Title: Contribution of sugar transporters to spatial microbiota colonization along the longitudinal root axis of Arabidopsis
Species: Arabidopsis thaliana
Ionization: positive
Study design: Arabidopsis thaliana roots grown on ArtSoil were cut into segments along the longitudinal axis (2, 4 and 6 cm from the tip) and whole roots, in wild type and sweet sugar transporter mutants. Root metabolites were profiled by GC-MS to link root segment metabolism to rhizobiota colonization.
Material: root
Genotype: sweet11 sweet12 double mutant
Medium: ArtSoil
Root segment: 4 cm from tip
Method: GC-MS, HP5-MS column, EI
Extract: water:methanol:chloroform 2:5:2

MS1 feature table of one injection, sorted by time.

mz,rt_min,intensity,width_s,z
172.0,9.03,1.3e4,1,-
129.0,9.03,8.0e3,1,-
133.0,9.03,7.7e3,2,-
173.0,9.03,6.8e3,2,-
116.0,9.03,4.4e3,2,-
218.1,9.03,3.2e3,2,-
61.0,9.03,2.6e3,3,-
115.0,9.03,2.2e3,2,-
143.0,9.03,1.7e3,4,-
262.1,9.04,2.3e3,1,1
113.0,9.04,1.9e3,4,-
183.0,9.04,3.9e3,1,-
156.0,9.04,2.1e3,2,-
217.0,9.05,2.1e3,2,-
98.0,9.08,2.0e3,1,-
250.9,9.09,3.7e3,2,-
117.0,9.09,3.2e3,2,-
338.9,9.09,1.6e3,1,-
207.0,9.09,1.2e4,2,1
311.0,9.09,4.6e3,2,1
191.0,9.09,4.3e3,2,-
345.0,9.09,4.2e3,1,1
267.0,9.09,3.7e3,2,-
192.9,9.09,2.6e3,2,-
252.9,9.09,2.5e3,2,-
248.9,9.09,2.4e3,2,1
413.0,9.09,2.3e3,2,-
162.9,9.09,2.3e3,1,-
294.9,9.09,2.0e3,2,-
155.0,9.09,1.7e3,1,-
322.9,9.09,1.5e3,2,-
144.0,9.10,1.9e3,1,-
116.0,9.11,4.2e3,2,-
281.0,9.11,3.2e3,3,1
240.0,9.11,2.3e3,2,1
115.0,9.11,3.0e3,2,-
71.0,9.14,2.3e3,2,-
83.0,9.14,1.7e3,2,-
131.0,9.14,1.0e4,2,-
113.0,9.14,2.7e3,2,-
